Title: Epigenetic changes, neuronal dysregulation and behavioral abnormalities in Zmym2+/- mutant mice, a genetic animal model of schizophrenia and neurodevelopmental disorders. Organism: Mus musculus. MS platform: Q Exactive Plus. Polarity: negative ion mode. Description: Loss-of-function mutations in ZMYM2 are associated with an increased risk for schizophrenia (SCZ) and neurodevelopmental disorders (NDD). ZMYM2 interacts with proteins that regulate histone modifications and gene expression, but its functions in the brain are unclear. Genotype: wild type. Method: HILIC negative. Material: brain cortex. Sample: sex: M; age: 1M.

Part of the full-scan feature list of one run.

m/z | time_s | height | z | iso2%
124.999 | 917 | 2.3e5 | - | -
95.980 | 917 | 1.5e5 | - | -
136.937 | 917 | 2.3e5 | - | -
73.030 | 919 | 2.6e5 | - | -
193.054 | 919 | 2.5e5 | - | -
136.937 | 919 | 2.2e5 | - | -
97.988 | 919 | 1.3e5 | - | -
123.012 | 919 | 4.4e5 | - | -
156.944 | 920 | 8.8e5 | - | -
90.986 | 920 | 1.4e6 | - | -
95.980 | 920 | 1.5e5 | - | -
89.024 | 920 | 3.7e5 | - | -
155.947 | 921 | 1.3e6 | - | -
77.970 | 922 | 3.5e5 | - | -
123.012 | 922 | 5.1e5 | - | -
123.992 | 922 | 2.5e5 | - | -
155.947 | 923 | 1.3e6 | - | -
124.999 | 923 | 2.4e5 | - | -
136.937 | 923 | 1.8e5 | - | -
123.057 | 923 | 1.6e5 | - | -
77.970 | 924 | 3.6e5 | - | -
123.992 | 924 | 2.5e5 | - | -
95.980 | 924 | 1.5e5 | - | -
122.976 | 924 | 7.1e5 | - | -
123.012 | 924 | 6.0e5 | - | -
122.976 | 925 | 6.1e5 | - | -
136.937 | 925 | 1.8e5 | - | -
123.057 | 925 | 1.4e5 | 1 | -
89.024 | 926 | 4.4e5 | - | -
77.970 | 926 | 3.7e5 | - | -
123.992 | 926 | 2.4e5 | - | -
136.937 | 926 | 2.0e5 | - | -
95.980 | 927 | 1.4e5 | - | -
155.947 | 927 | 1.3e6 | - | -
169.963 | 927 | 2.7e5 | - | -
73.030 | 927 | 2.3e5 | 1 | -
123.012 | 927 | 7.6e5 | - | -
122.976 | 927 | 6.6e5 | - | -
78.967 | 927 | 3.2e5 | - | -
77.970 | 927 | 3.8e5 | - | -
124.999 | 928 | 2.6e5 | - | -
73.030 | 929 | 2.4e5 | - | -
77.970 | 929 | 3.7e5 | - | -
136.937 | 929 | 1.7e5 | - | -
123.992 | 930 | 2.6e5 | - | -
110.993 | 930 | 1.4e5 | - | -
124.999 | 930 | 2.5e5 | - | -
254.961 | 931 | 1.7e5 | - | -
73.030 | 931 | 2.8e5 | - | -
136.937 | 931 | 1.8e5 | - | -
169.963 | 931 | 2.9e5 | - | -
123.057 | 931 | 1.8e5 | - | -
77.970 | 932 | 3.7e5 | - | -
155.947 | 932 | 1.2e6 | - | -
123.012 | 932 | 7.8e5 | - | -
122.976 | 932 | 5.6e5 | - | -
123.992 | 932 | 2.6e5 | - | -
89.024 | 933 | 4.0e5 | - | -
73.030 | 933 | 2.3e5 | - | -
136.937 | 933 | 1.8e5 | - | -
95.980 | 933 | 1.5e5 | - | -
123.992 | 934 | 2.5e5 | - | -
122.976 | 934 | 5.5e5 | - | -
110.993 | 934 | 1.4e5 | - | -
123.057 | 935 | 1.7e5 | 1 | -
77.970 | 935 | 3.8e5 | - | -
123.992 | 936 | 2.7e5 | - | -
123.012 | 937 | 9.3e5 | - | -
122.976 | 937 | 5.5e5 | - | -
119.017 | 937 | 4.4e5 | - | -
177.040 | 937 | 3.3e5 | - | -
73.030 | 937 | 2.6e5 | - | -
123.056 | 938 | 1.9e5 | - | -
123.057 | 939 | 2.1e5 | - | -
110.993 | 940 | 1.6e5 | - | -
123.992 | 940 | 2.6e5 | - | -
124.999 | 940 | 2.5e5 | - | -
91.985 | 940 | 1.3e5 | - | -
95.980 | 940 | 1.3e5 | - | -
123.057 | 941 | 2.1e5 | - | -
124.999 | 941 | 2.6e5 | - | -
123.057 | 942 | 2.1e5 | - | -
124.999 | 942 | 2.5e5 | - | -
123.992 | 943 | 2.8e5 | 1 | -
123.057 | 943 | 2.3e5 | - | -
124.999 | 944 | 2.7e5 | - | -
73.030 | 944 | 2.6e5 | - | -
246.941 | 944 | 4.7e5 | - | -
122.976 | 945 | 4.8e5 | - | -
123.992 | 945 | 2.8e5 | - | -
77.970 | 945 | 4.2e5 | - | -
91.985 | 945 | 1.7e5 | - | -
136.937 | 945 | 1.7e5 | - | -
95.980 | 945 | 1.5e5 | - | -
123.992 | 946 | 2.6e5 | - | -
95.980 | 946 | 1.3e5 | - | -
136.937 | 947 | 1.6e5 | - | -
119.017 | 947 | 4.5e5 | - | -
73.030 | 947 | 2.4e5 | - | -
77.970 | 947 | 4.2e5 | - | -
155.947 | 948 | 1.0e6 | - | -
176.043 | 948 | 4.7e5 | - | -
169.963 | 948 | 3.4e5 | - | -
124.999 | 948 | 2.7e5 | - | -
122.976 | 949 | 3.9e5 | - | -
95.980 | 949 | 1.3e5 | - | -
123.057 | 949 | 2.7e5 | - | -
122.976 | 950 | 4.3e5 | - | -
77.970 | 951 | 4.3e5 | - | -
123.992 | 951 | 3.0e5 | - | -
136.937 | 951 | 1.8e5 | - | -
91.985 | 951 | 1.6e5 | - | -
188.971 | 951 | 3.4e5 | - | -
123.057 | 951 | 2.5e5 | - | -
110.993 | 951 | 1.7e5 | - | -
97.988 | 951 | 1.5e5 | - | -
73.030 | 951 | 2.4e5 | - | -
173.958 | 952 | 8.3e5 | - | -
123.992 | 952 | 2.8e5 | - | -
124.999 | 952 | 2.9e5 | - | -
136.937 | 952 | 1.7e5 | - | -
91.985 | 953 | 1.5e5 | - | -
122.976 | 953 | 4.0e5 | - | -
146.966 | 953 | 3.0e5 | - | -
123.057 | 955 | 2.6e5 | - | -
91.985 | 955 | 1.6e5 | - | -
123.992 | 955 | 2.6e5 | - | -
73.030 | 955 | 2.4e5 | - | -
77.970 | 955 | 4.4e5 | - | -
122.976 | 956 | 4.4e5 | - | -
169.963 | 956 | 3.6e5 | - | -
78.967 | 956 | 3.3e5 | - | -
123.057 | 956 | 2.8e5 | - | -
136.937 | 956 | 1.6e5 | - | -
314.874 | 956 | 1.4e5 | - | -
285.047 | 956 | 3.0e5 | - | -
176.047 | 956 | 6.0e5 | - | -
182.979 | 956 | 4.0e5 | - | -
73.030 | 956 | 2.3e5 | - | -
183.024 | 956 | 1.4e5 | - | -
200.990 | 957 | 1.1e6 | - | -
187.973 | 957 | 5.1e5 | - | -
109.996 | 957 | 3.0e5 | - | -
170.960 | 957 | 2.8e5 | - | -
110.993 | 957 | 1.8e5 | - | -
155.010 | 957 | 1.8e5 | - | -
208.069 | 957 | 1.4e5 | - | -
194.940 | 957 | 1.7e5 | - | -
91.985 | 957 | 1.6e5 | - | -
97.988 | 957 | 1.4e5 | - | -
73.030 | 957 | 2.7e5 | - | -
139.015 | 958 | 1.4e6 | - | -
77.970 | 958 | 4.4e5 | - | -
123.992 | 958 | 2.9e5 | - | -
